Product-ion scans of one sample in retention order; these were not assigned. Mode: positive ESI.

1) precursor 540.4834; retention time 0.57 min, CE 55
173.590	100.0
123.289	87.4
270.750	86.6
130.160	84.0
56.860	81.8
99.418	80.6
63.433	80.1
63.663	79.6
276.284	78.4
68.527	66.4
59.255	61.0

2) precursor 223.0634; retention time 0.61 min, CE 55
209.011	100.0
91.058	45.6
73.047	29.2
93.070	18.1
169.035	9.6
214.985	6.2
210.011	6.1
207.031	5.7
79.055	4.0
171.013	3.9
191.000	3.8
155.974	3.4
177.956	3.3
58.066	2.2

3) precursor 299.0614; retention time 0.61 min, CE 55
91.058	100.0
268.996	76.0
285.028	62.8
73.048	52.7
266.998	52.0
267.999	50.9
284.029	46.9
283.030	38.4
299.062	22.6
93.055	12.4
225.044	11.6
227.040	9.7
228.022	6.5
210.010	6.3
62.991	6.0
61.011	4.8
75.044	4.8
65.955	4.7

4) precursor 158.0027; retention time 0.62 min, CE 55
97.008	100.0
125.003	50.6
55.935	37.0
78.998	28.3
106.992	23.0
72.938	19.4
128.951	8.8
90.948	7.0
146.961	4.9
71.930	4.2
95.050	3.5
107.951	3.5
135.945	3.3
120.024	3.2
125.961	3.2
89.940	3.2
60.987	2.7
53.039	2.3
113.964	2.2

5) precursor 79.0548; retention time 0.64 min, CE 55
79.055	100.0
53.039	35.0
63.998	5.7
77.039	4.8
51.024	4.3
56.966	1.8
55.019	1.7
72.938	1.4
61.011	1.1
50.016	1.0
54.043	0.8

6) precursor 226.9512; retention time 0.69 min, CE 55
90.977	100.0

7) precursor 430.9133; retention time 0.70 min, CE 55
90.977	100.0
158.964	5.1

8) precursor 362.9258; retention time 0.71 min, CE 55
90.977	100.0

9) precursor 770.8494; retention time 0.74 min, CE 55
90.977	100.0
158.964	27.2
226.951	6.3

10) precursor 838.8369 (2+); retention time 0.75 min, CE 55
158.964	100.0
226.951	71.0

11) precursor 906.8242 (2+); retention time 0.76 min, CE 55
158.964	100.0
226.951	85.7
362.925	3.1
227.955	2.6

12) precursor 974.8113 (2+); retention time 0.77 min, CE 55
226.951	100.0
158.964	98.6
362.926	5.9
227.955	3.1
294.938	2.0

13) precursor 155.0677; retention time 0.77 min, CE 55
80.547	100.0
139.060	99.7
64.421	98.6
83.421	98.0
55.000	97.5
70.875	87.0
59.125	86.3
64.138	84.4
51.126	82.2

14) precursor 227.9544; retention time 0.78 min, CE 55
90.977	100.0
91.980	2.8

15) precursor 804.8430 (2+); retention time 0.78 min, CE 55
158.964	100.0
226.951	84.4
227.954	2.8
159.967	2.0

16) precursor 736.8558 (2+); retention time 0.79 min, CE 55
158.964	100.0
226.951	59.2

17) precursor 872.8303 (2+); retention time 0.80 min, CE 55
226.951	100.0
158.964	96.4
362.925	3.8
227.954	3.2
159.967	2.0

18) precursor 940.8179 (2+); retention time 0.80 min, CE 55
226.951	100.0
158.964	81.7
362.926	5.5
227.955	3.0

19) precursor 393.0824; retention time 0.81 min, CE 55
344.400	100.0
112.799	78.5
60.169	78.4
51.555	77.1

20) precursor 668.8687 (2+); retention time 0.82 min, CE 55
158.964	100.0
226.951	46.2

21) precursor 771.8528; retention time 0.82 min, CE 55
90.977	100.0
158.964	26.8
226.951	6.1
91.980	2.1

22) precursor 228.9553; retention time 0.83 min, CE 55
90.977	100.0
91.980	28.1
92.981	24.6

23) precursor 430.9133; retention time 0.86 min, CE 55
90.977	100.0
158.964	4.9

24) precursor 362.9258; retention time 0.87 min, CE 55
90.977	100.0

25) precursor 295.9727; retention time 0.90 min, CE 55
159.998	100.0
266.999	10.2
91.058	9.8
283.030	7.9
73.047	2.8
90.977	2.5

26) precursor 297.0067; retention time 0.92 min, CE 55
159.998	100.0
266.999	19.8
91.058	16.3
283.030	12.8
73.047	8.5
225.043	4.8
161.001	3.5
267.999	2.6
284.031	2.5
227.022	2.3
229.002	2.1

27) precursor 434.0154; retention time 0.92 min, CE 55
159.998	100.0
161.002	3.1

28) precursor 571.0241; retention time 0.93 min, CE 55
159.998	100.0
161.002	2.8

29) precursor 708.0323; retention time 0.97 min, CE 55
159.998	100.0
161.001	3.2

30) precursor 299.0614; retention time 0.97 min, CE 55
159.998	100.0
91.058	60.8
267.999	38.4
268.997	38.2
161.002	36.0
285.029	34.7
73.047	30.9
266.998	29.0
283.030	27.4
284.030	24.5
299.061	15.4
162.002	14.6
226.043	12.1
227.040	6.6
92.057	6.3
269.997	5.4
225.043	5.0
93.055	4.1
74.047	3.1
224.027	2.9
82.063	2.5
77.047	2.4

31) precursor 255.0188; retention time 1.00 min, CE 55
203.024	100.0
176.013	75.5
97.008	36.3
194.024	29.5
231.019	26.2
55.019	19.6
255.018	12.8
78.998	11.2
139.018	10.9
148.018	8.6
121.008	7.8
204.028	4.8
60.987	4.2
199.030	3.6
213.008	3.1
124.019	2.2

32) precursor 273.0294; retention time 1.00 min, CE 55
203.024	100.0
176.013	86.0
273.030	75.0
194.023	32.9
231.019	27.1
97.008	26.2
255.018	24.7
55.019	19.4
139.018	5.8
53.969	4.1

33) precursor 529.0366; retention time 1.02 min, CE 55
159.998	100.0
392.027	4.8
273.031	3.7
295.012	3.0

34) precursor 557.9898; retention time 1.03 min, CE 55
159.998	100.0
144.003	40.5
250.946	36.8
289.969	9.1
347.962	4.3
161.001	3.0
249.939	2.2

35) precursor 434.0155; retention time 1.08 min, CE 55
159.998	100.0
161.001	2.6

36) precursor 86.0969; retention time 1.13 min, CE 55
86.097	100.0
69.071	97.2
67.055	27.2
57.058	22.4
69.034	11.7
53.003	6.8
58.066	6.6
57.071	5.2
56.050	5.1
59.050	3.9

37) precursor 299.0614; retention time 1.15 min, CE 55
91.058	100.0
268.996	70.0
266.998	64.1
73.047	62.5
267.999	54.2
285.029	48.0
283.030	42.1
284.031	40.8
136.062	31.4
299.061	25.7
225.043	9.6
226.042	8.6
93.055	8.2
227.040	8.2
137.065	7.1
228.023	7.0
92.057	6.2
77.104	5.8
269.997	5.5
184.979	5.3
236.266	4.4
62.990	4.4
224.029	4.3

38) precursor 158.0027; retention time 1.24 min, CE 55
97.008	100.0
125.003	43.3
78.998	22.5
55.935	20.7
106.992	18.7
72.938	10.8
128.950	5.4
90.948	4.2
120.024	3.7
95.050	2.8
146.961	2.7
60.987	2.6
53.039	2.3
148.018	2.3
125.961	2.2
72.045	2.1
64.978	2.0

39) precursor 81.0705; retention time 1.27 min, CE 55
81.071	100.0
79.055	72.5
53.039	17.3
65.039	3.1
66.047	2.9
53.003	1.9

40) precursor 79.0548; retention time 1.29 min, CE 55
79.055	100.0
53.039	31.5
63.999	9.0
77.039	5.0
51.024	3.4
61.011	2.4
55.019	1.4
50.016	1.0
54.043	0.8
62.019	0.8

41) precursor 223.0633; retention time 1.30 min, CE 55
209.011	100.0
91.058	42.5
73.047	29.7
207.031	17.4
93.070	16.0
169.035	12.3
210.012	6.0
190.999	4.3
214.986	4.3
196.974	4.2
219.131	3.4
93.037	3.1
58.066	2.6

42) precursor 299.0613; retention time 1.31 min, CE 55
91.058	100.0
268.997	58.1
73.048	46.8
266.999	44.7
267.999	41.9
283.029	40.0
285.028	39.9
284.031	28.6
299.061	23.4
225.042	16.3
93.055	7.6
228.024	7.3
227.040	6.9
223.028	6.0
61.011	4.7
125.942	4.7
221.983	4.5
73.910	3.9

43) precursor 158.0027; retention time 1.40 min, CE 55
97.008	100.0
125.003	46.5
78.998	26.8
55.935	21.8
106.992	19.6
72.938	11.7
90.948	4.8
128.951	4.2
120.024	3.9
95.050	2.9
71.930	2.8
60.987	2.6
53.039	2.3
125.961	2.3
107.951	2.1
72.045	2.0

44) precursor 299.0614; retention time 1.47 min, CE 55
91.058	100.0
268.997	54.1
266.998	50.4
284.030	43.7
285.028	42.2
268.000	41.7
283.030	38.7
73.047	38.6
299.061	20.5
92.057	11.8
226.042	6.7
93.055	5.7
136.061	5.6
225.043	5.4
227.021	5.0
227.042	4.7
89.091	4.2
79.021	3.8
111.079	3.4
62.991	3.1
58.978	3.0
53.007	2.8

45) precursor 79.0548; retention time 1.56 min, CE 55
79.055	100.0
53.039	33.5
63.999	10.3
77.039	4.8
51.024	3.8
61.011	2.4
55.019	1.6
50.016	0.9
72.938	0.9
54.043	0.8
62.019	0.8

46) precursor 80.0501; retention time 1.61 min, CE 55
80.050	100.0
53.039	15.0
63.999	2.3
51.024	1.3
77.039	1.3
65.039	0.9
66.047	0.8
54.043	0.8
53.003	0.7
61.011	0.6
50.016	0.5

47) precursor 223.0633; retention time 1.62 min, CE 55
209.011	100.0
91.058	46.3
73.047	36.7
169.035	16.1
93.070	13.0
207.031	11.5
210.011	6.6
214.986	5.9
79.055	5.0
151.024	4.1
191.001	3.6
196.975	3.5
93.037	3.3
95.050	3.2
192.978	3.2
140.004	3.0
216.233	2.9

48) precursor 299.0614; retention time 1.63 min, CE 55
91.058	100.0
266.998	59.1
267.999	52.9
268.997	52.1
284.030	41.5
73.047	41.3
283.029	40.3
299.061	37.2
285.029	37.1
93.055	10.1
92.057	8.0
227.041	7.4
226.042	7.2
229.021	7.1
225.043	6.3
64.051	4.0
88.012	3.6
62.991	3.5

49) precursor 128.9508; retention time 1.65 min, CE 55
88.113	100.0
97.008	18.3
55.935	18.1
69.071	6.8
128.951	5.0
55.055	4.4
86.097	4.1
120.024	3.5
78.998	2.8
88.076	2.2

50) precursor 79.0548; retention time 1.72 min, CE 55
79.055	100.0
53.039	32.4
63.999	10.1
77.039	3.9
51.024	3.8
61.011	2.9
55.019	1.5
50.016	1.2
54.043	1.0
72.938	0.7

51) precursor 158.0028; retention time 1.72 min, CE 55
97.008	100.0
125.003	46.8
78.998	25.7
106.992	20.8
55.935	18.6
72.938	9.2
90.948	4.7
128.950	3.4
120.024	2.8
95.050	2.8
71.930	2.5
107.951	2.1
125.961	2.1

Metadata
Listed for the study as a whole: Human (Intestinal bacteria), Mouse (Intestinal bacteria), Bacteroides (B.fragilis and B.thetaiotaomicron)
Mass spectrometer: Thermo Q-Exactive HF
Material: microbial cells
Treatment: 13C-labelled inulin tracer
Method: Fmoc-derivatization-LC-HRMS
Time: 24 h
This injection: sample source: Human feces
Data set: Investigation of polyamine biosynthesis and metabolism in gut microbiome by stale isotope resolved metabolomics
